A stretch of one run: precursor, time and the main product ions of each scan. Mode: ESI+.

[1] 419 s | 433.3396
strong (>30%): 255.2099 256.2134 273.2230
medium (5-30%): 95.0863 145.1011 147.1181 149.0955 161.1340 274.2278 415.3211

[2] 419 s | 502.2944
strong (>30%): 415.2520 433.2640 451.2747
medium (5-30%): 397.2414 398.2455 416.2535 434.2671 435.2707 452.2749 499.3738

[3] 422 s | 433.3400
strong (>30%): 255.2111 273.2213
medium (5-30%): 121.0999 147.1176 159.1166 161.1338 173.1311 256.2155 274.2254 415.3197

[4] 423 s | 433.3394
strong (>30%): 255.2114 273.2215
medium (5-30%): 147.1171 159.1177 161.1324 173.1325 256.2147 274.2249 415.3181
weak (<5%): 145.1004

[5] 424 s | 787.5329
strong (>30%): 413.2351 431.2425 449.2589 450.2617
medium (5-30%): 349.1536 414.2377 419.2509 432.2451 785.4613 785.5059

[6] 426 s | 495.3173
strong (>30%): 98.9841 155.0106
medium (5-30%): 156.0152 173.0190 229.0470 413.2298 431.2478 449.2590
weak (<5%): 81.0718 95.0860

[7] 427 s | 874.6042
strong (>30%): 464.2852
medium (5-30%): 175.1503 339.2604 340.2718 357.2780 465.2894 466.2852 820.5688 839.5827 856.5876

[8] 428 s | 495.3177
strong (>30%): 98.9847 155.0098
medium (5-30%): 173.0208 449.2551
weak (<5%): 93.0722 97.1023 109.1023 116.9936 156.0122 229.0495

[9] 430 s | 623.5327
strong (>30%): 323.2563 622.0297
medium (5-30%): 324.2596 540.0050
weak (<5%): 325.2650 393.9692 415.9704 455.9917 477.9911 558.0158

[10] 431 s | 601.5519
strong (>30%): 247.2430 265.2531 283.2640
medium (5-30%): 135.1178 139.1122 149.1318 167.1427 195.1742 266.2569 284.2677

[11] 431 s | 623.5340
strong (>30%): 622.0292
medium (5-30%): 323.2552 540.0060
weak (<5%): 324.2608 393.9706 415.9702 455.9843 475.9943 477.9863 558.0173

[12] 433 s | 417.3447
strong (>30%): 137.0596
medium (5-30%): 138.0635 165.0932 191.1043 321.2106 339.2229 340.2232 357.2326 358.2331
weak (<5%): 81.0693

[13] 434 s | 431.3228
strong (>30%): 429.3175
medium (5-30%): 145.1023 149.0960 161.1310 165.0932 253.1985 254.1986 271.2066 273.2242 339.2225

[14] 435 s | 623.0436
strong (>30%): 477.9892 540.0069 558.0157
medium (5-30%): 353.9592 393.9732 413.9781 415.9732 455.9835 475.9938 541.0056

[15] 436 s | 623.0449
strong (>30%): 477.9879 540.0040
medium (5-30%): 393.9717 413.9815 415.9734 455.9816 457.9810 475.9934 541.0054 558.0204

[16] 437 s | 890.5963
strong (>30%): 462.2665 463.2692
medium (5-30%): 337.2570 464.2671 480.2787 481.2763 498.2876 818.5403 836.5487 854.5673

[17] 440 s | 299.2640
strong (>30%): 71.0864 79.0541 81.0699 95.0861 107.0855 109.1018
medium (5-30%): 67.0543 105.0700 123.1169 141.1270

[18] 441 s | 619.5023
strong (>30%): 321.2402
medium (5-30%): 322.2436
weak (<5%): 323.2453 477.9881 540.0056 558.0168

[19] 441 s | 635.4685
strong (>30%): 337.2057 355.2157 373.2263
medium (5-30%): 338.2098 356.2203 374.2309
weak (<5%): 321.2404 343.2246 357.2168 375.2366

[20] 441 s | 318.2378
strong (>30%): 81.0690 141.1265 253.2588
medium (5-30%): 83.0842 123.1181 133.1046 217.1114 219.1292 281.2454 299.2592

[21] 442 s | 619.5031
strong (>30%): 321.2402
medium (5-30%): 322.2443 540.0068
weak (<5%): 323.2449 331.9542 393.9702 455.9815 475.9965 477.9916 558.0163

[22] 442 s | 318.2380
strong (>30%): 81.0712 95.0842 97.1014 123.1174 137.1276 141.1291 189.1670
medium (5-30%): 296.0604

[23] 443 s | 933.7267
strong (>30%): 635.4580 636.4622
medium (5-30%): 155.0706 343.2215 355.2159 373.2201 469.2476 635.3653 636.3450 637.4528

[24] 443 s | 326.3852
strong (>30%): 186.2208
medium (5-30%): 187.2256

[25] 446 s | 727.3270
strong (>30%): 153.1277 203.0340
medium (5-30%): 93.0693 107.0863 135.1181 204.0394 215.0346 355.1491
weak (<5%): 154.1304 337.1286

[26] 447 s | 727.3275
strong (>30%): 153.1267 203.0335
medium (5-30%): 135.1170 204.0384 215.0361
weak (<5%): 136.1209 216.0393 337.1389 355.1491 356.1570

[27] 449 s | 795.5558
strong (>30%): 539.1934

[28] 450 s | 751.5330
strong (>30%): 377.1369 578.1629 749.2910
medium (5-30%): 225.0065 226.9549 548.2639 579.1677 590.4141 591.4257 592.4456

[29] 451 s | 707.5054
strong (>30%): 133.0870 212.1354 471.3544 684.5261

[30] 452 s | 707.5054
strong (>30%): 144.0785 309.2745

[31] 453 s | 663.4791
strong (>30%): 89.0602 123.0404 148.0057 188.1089

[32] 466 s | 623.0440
strong (>30%): 540.0050 558.0167
medium (5-30%): 331.9551 393.9684 413.9819 415.9734 455.9864 475.9957 477.9897 478.9830

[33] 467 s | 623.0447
strong (>30%): 540.0060 558.0146
medium (5-30%): 331.9580 393.9741 413.9778 415.9750 455.9870 475.9904 477.9916 541.0110

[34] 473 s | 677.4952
strong (>30%): 165.1311 311.1888 675.4193

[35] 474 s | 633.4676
strong (>30%): 89.0591 133.0842 501.2886 631.3489 631.4507

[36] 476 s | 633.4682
strong (>30%): 83.0866 277.1436 373.2126 374.3127 392.3192 631.4709

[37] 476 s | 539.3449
strong (>30%): 145.0859
medium (5-30%): 137.1336 155.0116 281.0707 497.2773 509.2933 537.2872
weak (<5%): 146.0915 253.1282 367.9909

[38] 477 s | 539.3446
strong (>30%): 145.0860 537.2890
medium (5-30%): 89.0608 155.0106 279.1269 281.0802 497.2781 498.2874 509.2910
weak (<5%): 147.0897

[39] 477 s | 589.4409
strong (>30%): 123.1196 465.2214 471.3839 519.2673

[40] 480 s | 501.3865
strong (>30%): 198.9986 457.3037 475.3165 493.3085 499.3855

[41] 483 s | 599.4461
strong (>30%): 319.1955 337.2052
medium (5-30%): 320.1969 338.2105 355.2165
weak (<5%): 321.1937 325.2051 339.2088 356.2221 597.3691

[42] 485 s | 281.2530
strong (>30%): 67.0547 69.0697 81.0702 83.0855 91.0546 93.0701 95.0857 97.1013 105.0698 109.1003

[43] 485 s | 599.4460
strong (>30%): 319.1942 337.2046
medium (5-30%): 320.1977 338.2093 355.2119 356.2175
weak (<5%): 297.2584 339.2094 497.2773

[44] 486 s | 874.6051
strong (>30%): 464.2825
medium (5-30%): 337.2020 340.2751 357.2778 382.2019 465.2896 466.2972 820.5504 821.5656
weak (<5%): 467.2812

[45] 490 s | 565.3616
strong (>30%): 145.0868
medium (5-30%): 146.0884 155.0120 173.0227 211.0433 281.0788
weak (<5%): 80.9467 139.1103 263.2375

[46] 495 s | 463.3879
strong (>30%): 165.0914
medium (5-30%): 69.0708 149.0965 166.0940 175.1106 177.0905 189.0925 191.1073 205.1238 231.1396

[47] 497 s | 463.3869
strong (>30%): 165.0918
medium (5-30%): 81.0725 107.0864 166.0961 177.0919 191.1060 203.1072 205.1241 287.2045 427.3573

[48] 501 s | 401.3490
strong (>30%): 137.0593 177.0919
medium (5-30%): 97.0260 109.0646 138.0638 163.0753 191.1069
weak (<5%): 79.0551 95.0866 117.9582

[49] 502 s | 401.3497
strong (>30%): 137.0588
medium (5-30%): 121.0646 138.0662 149.0957 163.0744 177.0906 178.0926
weak (<5%): 138.0970 191.1085 399.3104

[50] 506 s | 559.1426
strong (>30%): 89.0589 225.0373 283.0446 286.0124 287.0063 299.0602 301.0644 355.0717 358.0691 502.3594

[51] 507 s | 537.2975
strong (>30%): 73.0468 207.0325 223.0631 225.0421 267.0056 285.0113 299.0610 355.0708 508.2482 535.2666

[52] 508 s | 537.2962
strong (>30%): 225.0431 285.0090 299.0618 300.0653 355.0712 356.0688 535.2745
medium (5-30%): 73.0466 267.0063 357.0709

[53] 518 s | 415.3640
strong (>30%): 151.0753
medium (5-30%): 152.0792 177.0898 191.1074 205.1217
weak (<5%): 95.0860 184.8908

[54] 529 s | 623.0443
strong (>30%): 540.0028 558.0158
medium (5-30%): 291.9397 393.9707 413.9750 415.9728 455.9857 475.9989 477.9897 541.0187

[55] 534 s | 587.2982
strong (>30%): 299.1394 300.1419 301.1550
medium (5-30%): 302.1582
weak (<5%): 184.8866 195.0986 408.9968

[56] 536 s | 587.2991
strong (>30%): 299.1380 301.1555
medium (5-30%): 300.1420 302.1599
weak (<5%): 69.0711 146.1085 303.1673 305.1718

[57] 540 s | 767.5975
strong (>30%): 357.2785
medium (5-30%): 340.2718 355.2690 358.2837 359.2844
weak (<5%): 137.0484 215.1830 243.2109 634.1390

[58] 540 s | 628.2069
strong (>30%): 223.0646 224.0623 285.0109 299.0614 355.0719 356.0689 357.0645 371.1026 372.1051
medium (5-30%): 225.0613

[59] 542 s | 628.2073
strong (>30%): 355.0707 356.0721
medium (5-30%): 73.0466 223.0639 225.0423 267.0010 285.0088 299.0623 359.0282 371.0988

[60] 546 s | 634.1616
strong (>30%): 333.1185 345.1184
medium (5-30%): 221.1204 267.1205 334.1189

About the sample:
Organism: Homo sapiens
MS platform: maXis
Preparation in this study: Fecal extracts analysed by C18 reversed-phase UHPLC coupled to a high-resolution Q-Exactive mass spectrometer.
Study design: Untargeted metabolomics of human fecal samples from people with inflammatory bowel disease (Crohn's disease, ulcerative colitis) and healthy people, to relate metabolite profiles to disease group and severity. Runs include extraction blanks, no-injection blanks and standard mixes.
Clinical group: ulcerative colitis
Material: feces
Dataset: IBD Severity Part 2 Human Samples
